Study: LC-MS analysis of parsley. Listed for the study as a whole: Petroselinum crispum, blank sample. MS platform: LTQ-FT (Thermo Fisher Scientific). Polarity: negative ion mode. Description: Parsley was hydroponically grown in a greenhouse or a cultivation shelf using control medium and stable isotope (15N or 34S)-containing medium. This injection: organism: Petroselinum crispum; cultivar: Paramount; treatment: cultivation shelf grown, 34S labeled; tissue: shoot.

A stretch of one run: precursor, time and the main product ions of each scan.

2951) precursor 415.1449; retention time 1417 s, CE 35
369.2205/10
370.1527/100

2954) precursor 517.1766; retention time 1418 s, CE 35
208.9919/4
221.0356/6
228.0604/10
319.3798/8
369.3666/27
374.0760/16
399.1142/14
455.2867/6
471.0459/15
472.1231/19
499.1711/100

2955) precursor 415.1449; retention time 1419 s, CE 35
369.1854/8
370.2827/100

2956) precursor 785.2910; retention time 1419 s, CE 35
413.3526/22
535.0846/53
546.7951/46
557.2862/44
587.3848/40
591.3798/72
603.0507/76
685.3597/19
702.8371/39
708.9003/100
719.1631/28
726.1982/68
737.7981/40
764.8059/51

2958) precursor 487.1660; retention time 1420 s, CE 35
145.9844/42
339.1635/70
341.1636/64
343.2014/44
369.3926/47
373.2126/34
392.1240/22
395.2043/100
411.2570/19
415.0932/39
425.2231/19
428.2020/28
441.1912/55
469.3338/33

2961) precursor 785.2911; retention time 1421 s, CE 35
413.2557/8
414.9885/38
477.4410/19
497.3823/100
599.0266/31
695.1993/95
738.9480/28
765.5871/17

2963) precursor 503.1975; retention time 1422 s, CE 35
160.9834/10
309.1356/34
313.1910/15
369.4565/47
371.1758/20
386.8752/31
411.2070/23
418.1380/11
457.1789/58
467.5439/24
468.2874/19
483.3500/100
484.4290/14
485.3338/17

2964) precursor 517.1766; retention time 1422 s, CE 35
254.2731/14
288.2028/12
304.1328/5
361.9333/8
370.1487/7
401.4684/19
422.0845/16
431.0828/8
470.3706/18
472.2078/30
482.3884/8
500.2222/100

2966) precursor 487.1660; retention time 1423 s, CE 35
193.1186/52
272.1605/32
314.2164/71
326.8442/25
339.3872/36
362.1872/62
369.9586/40
379.6769/100
392.1589/25
428.2839/40
444.1713/36
468.3077/27
469.4182/23
470.2765/77

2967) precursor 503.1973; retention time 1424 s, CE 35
159.0348/20
319.1091/20
322.1900/34
369.1341/28
413.1771/34
415.4026/54
431.4708/55
441.1589/99
457.2513/100
467.5140/26
471.3139/66
483.3687/28
485.3021/89
486.2214/90

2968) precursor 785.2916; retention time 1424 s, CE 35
239.8439/55
577.7234/20
637.3177/22
651.0145/12
731.4732/19
765.4836/49
767.0901/100

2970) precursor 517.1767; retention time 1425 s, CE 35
177.0564/17
284.3192/100
332.4130/21
342.1909/25
362.2720/50
369.1987/45
370.3583/74
384.2348/35
410.3918/29
422.1836/19
440.0566/45
443.2911/32
474.5164/92
500.0358/69

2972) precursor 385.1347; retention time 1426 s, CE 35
339.1530/100

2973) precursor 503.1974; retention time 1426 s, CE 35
203.1783/19
295.1032/43
309.3511/15
369.3737/83
386.9955/40
397.3640/18
400.4106/18
405.4162/27
425.5239/16
430.9734/18
442.2115/30
457.1451/74
466.9356/100
485.2780/54

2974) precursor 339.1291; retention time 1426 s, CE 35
161.0175/7
207.0467/100

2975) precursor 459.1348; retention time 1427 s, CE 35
297.1002/5
314.0947/7
319.3693/5
325.2958/5
341.2004/31
343.3123/4
369.2531/59
413.3115/100
415.7918/16
440.9819/37

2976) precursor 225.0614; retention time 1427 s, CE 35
137.0224/24
138.9418/13
165.0479/4
179.0124/100
181.0300/12
196.8596/6
207.0802/18

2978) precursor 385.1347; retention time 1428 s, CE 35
339.1761/100

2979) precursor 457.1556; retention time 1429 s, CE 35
250.9445/11
283.0363/8
303.0963/9
305.2260/16
341.0841/15
343.2272/26
344.0419/11
369.2222/40
387.0866/8
413.3882/100
415.2635/47
423.1927/7
440.2659/8
441.1522/21

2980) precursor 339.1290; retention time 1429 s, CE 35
161.0006/8
207.0428/100
293.1327/6

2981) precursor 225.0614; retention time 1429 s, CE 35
118.9158/4
136.9916/29
139.0034/12
179.0685/100
181.0739/10
207.0804/20

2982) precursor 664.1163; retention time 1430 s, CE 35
273.0450/16
328.2400/11
346.1918/30
397.1076/90
408.1973/100

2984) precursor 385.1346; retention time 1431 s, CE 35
339.2204/100

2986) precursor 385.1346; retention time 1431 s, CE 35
341.2066/100

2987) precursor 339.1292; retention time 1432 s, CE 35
161.0542/8
207.0494/100
293.0598/5

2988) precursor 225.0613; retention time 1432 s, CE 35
136.9817/40
138.9693/13
179.0490/100
180.9328/7
196.9612/7
206.9925/21

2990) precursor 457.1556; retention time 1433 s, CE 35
178.9918/5
245.0293/6
341.2431/100
351.1895/13
369.2326/23
397.2950/7
411.0196/10
413.0486/5
439.3294/8
440.1180/6

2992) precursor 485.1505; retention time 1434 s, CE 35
241.0917/4
305.0492/13
369.1808/100
439.3711/13
441.1130/4
467.1868/6

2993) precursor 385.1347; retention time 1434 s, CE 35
285.1503/4
341.1364/100

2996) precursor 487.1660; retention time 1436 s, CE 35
180.0382/42
181.1175/20
306.8780/20
308.1765/43
322.3454/35
342.9785/22
354.9424/38
370.2807/97
371.3657/100
441.1049/31
443.2802/30
460.5128/17
469.1159/88
469.9776/18

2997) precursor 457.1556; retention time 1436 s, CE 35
179.0904/10
311.0475/4
321.1058/6
341.2184/100
369.2465/11
411.2343/19
412.4967/4
438.2910/4
439.1551/8

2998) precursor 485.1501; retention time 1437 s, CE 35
305.3096/11
329.1248/5
353.2940/4
369.2059/100
439.3578/7

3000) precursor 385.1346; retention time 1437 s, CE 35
341.1460/100

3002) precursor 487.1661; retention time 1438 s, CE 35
242.9287/9
334.9244/7
367.2467/8
369.1641/32
370.2219/100
371.3170/20
389.3185/38
395.9765/10
414.7447/7
441.2260/15
443.2430/42
467.1927/12
468.0187/14
469.2786/34

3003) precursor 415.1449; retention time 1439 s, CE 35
369.1953/100

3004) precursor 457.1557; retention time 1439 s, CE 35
341.1007/100
397.2865/4

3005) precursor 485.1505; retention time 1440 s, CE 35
305.0236/6
369.2525/100
397.2870/5
439.3731/4
467.0896/4

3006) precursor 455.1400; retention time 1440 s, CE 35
307.2289/4
317.2961/5
337.0879/8
339.2620/100
355.1631/4
368.9812/5
409.1346/22
437.3287/14

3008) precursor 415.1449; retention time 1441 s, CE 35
369.2293/100

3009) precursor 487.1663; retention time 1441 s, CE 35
272.0753/26
290.8219/17
369.4133/13
370.2712/100
371.3014/14
389.3076/13
427.7232/16
441.1580/42
443.1551/19
453.1426/18
457.2485/16
468.6623/18
469.5214/11
470.3877/10

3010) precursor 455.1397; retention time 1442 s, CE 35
339.2467/100
409.2342/13

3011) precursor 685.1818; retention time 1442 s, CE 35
217.0116/7
302.9869/8
345.0656/10
363.2621/6
521.1994/27
539.2944/8
581.2124/18
625.3007/61
667.2983/100

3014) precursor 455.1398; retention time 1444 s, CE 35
333.2222/6
339.2468/100
409.2385/14

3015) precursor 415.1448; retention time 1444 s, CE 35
369.2383/100

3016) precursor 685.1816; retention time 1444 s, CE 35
303.0658/12
323.2114/4
345.0086/11
363.1425/4
497.4187/5
521.2859/33
539.0637/13
567.3471/6
581.3155/14
625.2277/79
667.1760/100

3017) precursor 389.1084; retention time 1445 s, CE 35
113.0526/14
118.9096/25
130.9624/18
183.1985/15
208.9348/21
227.0089/51
268.9776/14
271.0656/15
273.1383/34
308.9325/25
342.3995/28
343.2557/100
345.0889/37
370.8783/56

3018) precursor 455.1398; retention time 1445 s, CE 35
341.2246/100
411.1240/6
439.2166/5

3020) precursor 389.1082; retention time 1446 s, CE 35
112.9460/17
118.9992/21
143.0513/11
196.9880/9
209.0923/17
226.9974/35
271.0354/15
273.1003/31
309.0068/10
341.2964/9
343.0209/100
345.1142/21
359.0567/8
371.0752/33

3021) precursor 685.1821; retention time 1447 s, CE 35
216.9931/4
303.1642/8
321.0521/6
345.1210/11
479.2426/6
521.3585/19
539.1947/9
567.1092/9
581.2726/21
625.2164/82
667.3188/100

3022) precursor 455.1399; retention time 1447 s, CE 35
341.1327/100
411.1355/5
439.2366/5

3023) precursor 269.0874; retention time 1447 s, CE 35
114.8896/42
223.0065/100
225.0353/7

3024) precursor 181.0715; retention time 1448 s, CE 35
58.9958/4
70.9412/5
85.0015/4
88.9726/28
100.9255/38
112.9835/11
115.0318/4
118.8869/34
130.9442/17
142.9999/12
148.9082/9
161.0206/8
162.9820/100

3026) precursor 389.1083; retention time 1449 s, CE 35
112.9526/26
118.9499/54
130.9979/11
142.9792/17
209.0518/14
227.1066/47
235.1464/18
273.1193/24
307.8228/11
309.1225/9
342.3331/26
343.2405/100
345.8105/17
371.0683/38

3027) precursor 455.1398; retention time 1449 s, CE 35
341.1231/100
411.0178/7

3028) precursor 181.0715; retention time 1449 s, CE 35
71.0347/6
84.8726/4
88.9944/33
100.9921/43
112.9775/8
118.8999/33
130.9384/15
143.0047/11
148.9954/10
160.9912/8
163.0094/100

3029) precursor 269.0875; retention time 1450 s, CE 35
114.9402/45
223.0839/100
225.0575/4

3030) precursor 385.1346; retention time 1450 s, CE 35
339.2732/17
340.2032/100

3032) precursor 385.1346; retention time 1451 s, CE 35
339.1705/100

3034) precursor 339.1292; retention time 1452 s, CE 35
160.9266/7
207.1419/100
293.1615/5

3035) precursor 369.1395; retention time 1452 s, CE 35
125.0647/5
148.9064/5
160.9109/19
207.1175/17
233.1301/8
237.1724/100
293.2296/7
323.1046/11

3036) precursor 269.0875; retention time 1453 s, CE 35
114.9556/33
223.0935/100
225.1025/4

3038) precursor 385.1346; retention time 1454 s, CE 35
339.1685/100

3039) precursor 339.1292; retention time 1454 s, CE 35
160.9775/7
207.0410/100
293.1681/7

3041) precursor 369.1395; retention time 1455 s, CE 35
113.0257/4
160.9501/22
207.0446/21
233.1889/5
237.1317/100
293.2151/6
323.1249/13

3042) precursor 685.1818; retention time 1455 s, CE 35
303.2656/5
321.2274/12
345.0709/10
363.0162/4
521.1188/20
522.2433/15
539.1506/6
581.2772/9
582.1425/8
625.3902/15
626.3294/12
667.1747/100
668.1526/79

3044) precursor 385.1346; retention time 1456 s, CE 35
339.1591/100

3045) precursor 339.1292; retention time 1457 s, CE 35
161.0109/10
207.0599/100
293.0580/6

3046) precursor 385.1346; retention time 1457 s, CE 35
340.3412/7
341.1703/100

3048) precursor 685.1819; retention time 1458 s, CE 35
303.1312/6
321.0590/5
345.1584/5
363.0588/5
521.2191/13
522.2201/15
539.1116/6
581.3250/7
582.3186/19
625.2181/7
626.2816/18
667.1863/42
668.2455/100

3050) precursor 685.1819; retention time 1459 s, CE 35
303.0716/8
321.1469/7
345.0346/8
363.1437/6
521.2055/22
522.2299/13
539.1440/8
581.2566/15
582.2730/16
625.2388/15
626.2720/14
667.2347/100
668.3296/95

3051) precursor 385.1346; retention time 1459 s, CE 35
341.0865/100

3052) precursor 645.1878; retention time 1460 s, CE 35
453.2390/16
513.3170/43
567.3100/29
585.2186/100
603.3787/8

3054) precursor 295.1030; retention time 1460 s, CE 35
115.0017/11
160.9307/4
180.8352/7
249.0416/100
251.1297/29
277.3029/5

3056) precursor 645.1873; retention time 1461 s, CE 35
435.1187/4
453.2981/14
513.2247/35
567.3078/30
585.2584/100
603.3206/9

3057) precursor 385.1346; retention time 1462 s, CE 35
341.1368/100

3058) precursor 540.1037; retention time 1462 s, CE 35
254.0781/14
323.2246/10
324.1383/10
341.2552/24
375.2183/28
383.1412/12
411.1873/21
426.2391/9
435.2858/6
452.2542/38
470.2180/96
486.2573/25
504.2470/46
522.1935/100

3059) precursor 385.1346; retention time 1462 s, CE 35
339.2613/9
340.2592/100

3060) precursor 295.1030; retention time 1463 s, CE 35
114.9915/5
160.8768/5
249.1613/100
251.1112/35

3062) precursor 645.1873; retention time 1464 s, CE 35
453.1845/13
513.2866/38
567.3217/30
585.2322/100
603.3725/9

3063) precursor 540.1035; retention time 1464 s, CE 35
197.0605/8
254.1517/14
323.1705/13
324.0854/6
341.1376/27
375.2139/33
383.2346/20
411.0575/27
426.3400/8
452.1619/31
470.1839/100
486.1377/23
504.1736/56
522.1384/95

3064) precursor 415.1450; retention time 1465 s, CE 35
339.2266/5
369.2264/100
397.1425/5

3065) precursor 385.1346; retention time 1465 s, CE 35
339.3233/18
340.2159/100

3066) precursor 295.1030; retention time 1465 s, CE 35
161.1130/4
249.1154/100
251.1339/51

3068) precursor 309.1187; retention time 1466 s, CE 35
100.9778/9
113.0145/7
118.8756/11
129.0114/29
142.9778/7
147.0430/100
161.0741/8
201.0898/6
255.0270/5
263.0804/34
290.9706/8

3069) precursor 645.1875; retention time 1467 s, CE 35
435.2139/4
453.2401/15
454.2546/15
513.2054/56
514.2493/45
535.6047/5
567.2768/19
568.3490/23
585.3537/94
586.3005/100
603.3702/6
604.4005/11
613.2324/5

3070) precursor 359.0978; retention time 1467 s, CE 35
113.0011/26
118.9128/31
130.9079/5
134.8428/5
143.0643/6
149.0191/5
150.8507/5
179.0179/37
197.0128/100
282.9848/4
313.2237/9
315.0600/11
336.3372/6
341.1715/30

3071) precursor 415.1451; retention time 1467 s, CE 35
300.2659/6
339.1956/8
369.2785/100

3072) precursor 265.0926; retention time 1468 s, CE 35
84.9774/16
100.9842/24
103.0415/100
113.0050/30
118.9614/40
142.9493/36
144.9460/17
148.9709/9
160.8865/21
175.0505/5
179.0670/63
205.0016/12
219.0005/17
247.0622/11

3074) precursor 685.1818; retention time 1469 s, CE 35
303.0232/4
320.9932/5
345.0341/4
521.2873/18
539.2390/6
581.2831/15
625.3195/7
667.2106/100

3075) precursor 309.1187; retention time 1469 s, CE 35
101.0062/13
112.9785/8
119.0433/6
128.9627/25
147.0118/100
161.0157/5
263.0601/22
291.0756/10

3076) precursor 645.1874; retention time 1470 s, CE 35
381.2474/6
453.2000/16
454.1551/11
513.2430/53
514.2786/29
567.2266/17
568.2089/26
585.2173/96
586.3174/100
603.3449/8
604.4103/8
